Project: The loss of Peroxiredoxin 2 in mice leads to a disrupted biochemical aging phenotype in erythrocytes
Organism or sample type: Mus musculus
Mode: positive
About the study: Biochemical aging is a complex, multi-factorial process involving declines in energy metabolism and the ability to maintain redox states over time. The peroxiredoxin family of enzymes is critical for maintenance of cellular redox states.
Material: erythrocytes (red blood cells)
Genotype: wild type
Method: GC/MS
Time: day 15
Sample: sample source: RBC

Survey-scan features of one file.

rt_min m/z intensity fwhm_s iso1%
14.33 97.2 7.5e4 2 -
14.34 205.6 1.3e5 5 -
14.34 356.1 6.4e4 3 -
14.34 313.3 6.8e4 4 -
14.35 56.1 6.2e4 1 -
14.36 249.0 7.8e4 3 -
14.36 203.2 6.3e4 1 -
14.36 205.2 1.3e5 6 -
14.36 279.8 6.9e4 3 -
14.36 88.2 6.7e4 1 -
14.36 146.2 1.0e5 2 -
14.36 55.1 6.9e4 5 -
14.37 251.1 6.5e4 4 -
14.38 72.3 1.7e5 5 -
14.38 93.1 8.9e4 2 -
14.38 204.3 6.8e4 1 -
14.38 205.9 1.9e5 2 -
14.38 324.7 8.5e4 3 -
14.38 265.3 7.8e4 3 -
14.38 145.3 6.3e4 3 -
14.39 221.2 1.2e5 1 -
14.39 299.1 1.4e5 2 -
14.39 129.2 1.1e5 1 -
14.39 132.3 9.2e4 3 -
14.39 230.3 8.1e4 1 -
14.39 401.1 7.9e4 1 -
14.39 124.9 7.4e4 2 -
14.40 315.1 1.3e5 1 28
14.40 169.1 9.5e4 1 17
14.41 67.2 7.3e4 2 -
14.41 313.3 6.8e4 1 -
14.41 135.1 8.6e4 4 -
14.41 267.3 1.1e5 3 -
14.41 415.1 9.5e4 3 -
14.42 280.5 1.5e5 3 -
14.42 129.1 9.3e4 2 -
14.42 356.2 8.7e4 1 -
14.42 119.1 8.9e4 2 -
14.42 204.4 8.0e4 2 -
14.43 77.1 9.9e4 2 -
14.43 265.0 9.5e4 3 -
14.43 339.9 7.1e4 2 -
14.43 143.4 6.9e4 1 -
14.43 131.0 6.1e4 2 -
14.43 189.1 6.0e4 1 -
14.44 55.2 9.5e4 3 -
14.45 95.4 1.1e5 1 -
14.45 205.2 1.3e5 4 -
14.45 311.1 6.0e4 1 -
14.45 220.7 8.9e4 1 -
14.45 430.0 7.9e4 3 -
14.45 266.3 6.7e4 2 -
14.46 59.1 8.8e4 3 -
14.47 253.1 6.1e4 1 -
14.47 313.3 6.4e4 5 -
14.48 189.1 6.7e4 1 -
14.48 205.6 1.3e5 4 -
14.48 203.4 6.2e4 5 -
14.49 343.1 1.5e5 3 -
14.49 72.0 7.6e4 2 -
14.49 84.6 6.3e4 2 -
14.49 146.2 9.5e4 3 -
14.49 119.1 7.8e4 1 -
14.49 131.1 6.6e4 2 -
14.50 299.1 1.3e5 2 -
14.50 268.2 9.9e4 1 -
14.50 163.1 8.2e4 4 -
14.50 326.7 7.4e4 2 -
14.50 355.0 1.4e5 2 -
14.51 251.0 8.0e4 3 -
14.52 340.1 1.1e5 2 -
14.52 327.7 8.2e4 2 -
14.52 279.7 6.2e4 2 -
14.53 205.0 1.2e5 2 -
14.53 103.0 6.5e4 3 -
14.54 343.3 8.7e4 2 -
14.54 251.2 8.7e4 2 -
14.55 130.2 6.8e4 2 -
14.55 206.0 2.5e5 2 -
14.55 265.1 1.4e5 2 -
14.55 219.2 6.6e4 4 -
14.55 132.2 6.5e4 4 -
14.55 194.1 6.5e4 2 -
14.55 95.4 9.7e4 2 -
14.56 59.0 1.0e5 2 -
14.56 280.2 9.4e4 5 -
14.56 328.2 9.2e4 2 -
14.56 295.2 6.6e4 2 -
14.56 430.8 6.1e4 3 -
14.56 205.3 1.3e5 5 -
14.56 117.1 8.5e4 4 -
14.56 342.8 7.6e4 2 -
14.56 176.1 6.2e4 1 -
14.57 204.1 9.5e4 2 -
14.57 299.2 1.2e5 3 31
14.58 132.5 8.2e4 1 -
14.58 266.2 6.8e4 3 -
14.58 253.2 6.5e4 2 -
14.58 146.1 1.2e5 2 -
14.59 401.0 6.9e4 3 -
14.60 355.1 1.5e5 5 -
14.60 93.0 9.1e4 1 -
14.60 133.7 7.3e4 1 -
14.60 194.9 7.1e4 3 -
14.60 135.2 8.4e4 2 -
14.60 268.0 7.8e4 4 -
14.60 431.1 7.0e4 6 -
14.61 71.9 9.7e4 1 -
14.62 328.9 6.8e4 1 -
14.62 203.0 6.2e4 4 -
14.63 211.3 6.7e4 2 -
14.63 178.8 8.0e4 2 -
14.63 238.8 6.0e4 2 -
14.64 249.3 8.6e4 2 -
14.65 205.2 1.8e5 3 -
14.65 117.1 1.6e5 1 -
14.65 128.9 1.6e5 1 -
14.65 204.4 1.4e5 3 -
14.65 103.1 1.4e5 2 -
14.65 116.2 1.3e5 2 -
14.65 340.5 1.2e5 4 -
14.65 220.3 1.2e5 1 -
14.65 219.2 1.1e5 1 -
14.65 145.2 1.0e5 3 -
14.65 203.4 9.3e4 2 -
14.65 353.3 9.2e4 1 -
14.65 78.1 6.4e4 2 -
14.65 217.2 6.3e4 2 -
14.65 134.1 3.0e5 1 -
14.65 72.2 2.7e5 3 -
14.65 177.0 2.0e5 1 -
14.65 135.1 1.8e5 1 17
14.65 299.1 1.3e5 1 -
14.65 105.0 1.2e5 2 -
14.65 131.9 9.4e4 1 -
14.65 91.1 8.0e4 1 -
14.65 104.1 7.3e4 1 -
14.65 71.2 7.0e4 2 -
14.65 251.0 6.9e4 1 -
14.65 143.0 6.2e4 2 -
14.65 266.1 6.0e4 3 -
14.65 77.1 1.1e5 1 -
14.65 415.1 9.0e4 5 -
14.65 129.2 7.5e4 2 -
14.66 355.9 9.5e4 1 -
14.67 205.9 1.6e5 3 -
14.67 401.0 9.2e4 2 -
14.67 117.3 6.5e4 2 -
14.70 372.0 1.9e5 2 -
14.70 344.1 1.9e5 2 -
14.70 463.6 1.9e5 1 -
14.70 449.0 1.4e5 2 -
14.70 53.5 1.1e5 1 -
14.70 461.7 9.0e4 1 -
14.70 250.0 7.4e4 1 -
14.70 377.4 6.2e4 1 33
14.71 357.4 2.2e5 2 -
14.71 371.5 1.5e5 2 -
14.71 450.3 1.4e5 2 44
14.71 277.3 1.2e5 2 -
14.71 263.3 1.2e5 2 -
14.71 236.2 1.1e5 2 -
14.71 355.8 1.1e5 3 -
14.71 400.1 7.8e4 1 -
14.71 62.1 7.5e4 2 -
14.71 317.0 6.3e4 1 -
14.71 318.4 6.3e4 1 -
14.71 180.2 3.0e5 2 -
14.71 343.1 2.8e5 3 -
14.71 140.2 2.4e5 2 -
14.71 222.3 1.9e5 2 -
14.71 271.2 1.9e5 2 -
14.71 60.1 1.9e5 2 -
14.71 223.2 1.7e5 2 -
14.71 344.6 1.4e5 1 -
14.71 309.3 1.0e5 2 -
14.71 210.8 8.5e4 3 -
14.71 290.5 7.7e4 2 -
14.71 425.7 7.3e4 2 -
14.72 230.2 2.5e5 2 -
14.72 312.1 2.1e5 3 -
14.72 365.7 2.0e5 2 -
14.72 210.2 1.9e5 2 -
14.72 324.3 1.8e5 2 -
14.72 54.0 1.6e5 2 -
14.72 289.3 1.6e5 2 -
14.72 349.3 1.1e5 1 -
14.72 270.2 1.1e5 2 -
14.72 416.2 1.1e5 1 -
14.72 431.5 9.5e4 2 44
14.72 348.3 8.3e4 1 -
14.72 401.4 7.7e4 2 -
14.72 417.2 7.3e4 2 37
14.72 291.2 6.8e4 2 -
14.72 64.3 6.7e4 1 -
14.72 321.0 6.6e4 2 -
14.72 266.2 6.0e4 5 -
14.72 456.6 3.0e5 1 -
14.72 184.2 2.9e5 2 -
14.72 66.2 2.9e5 1 -
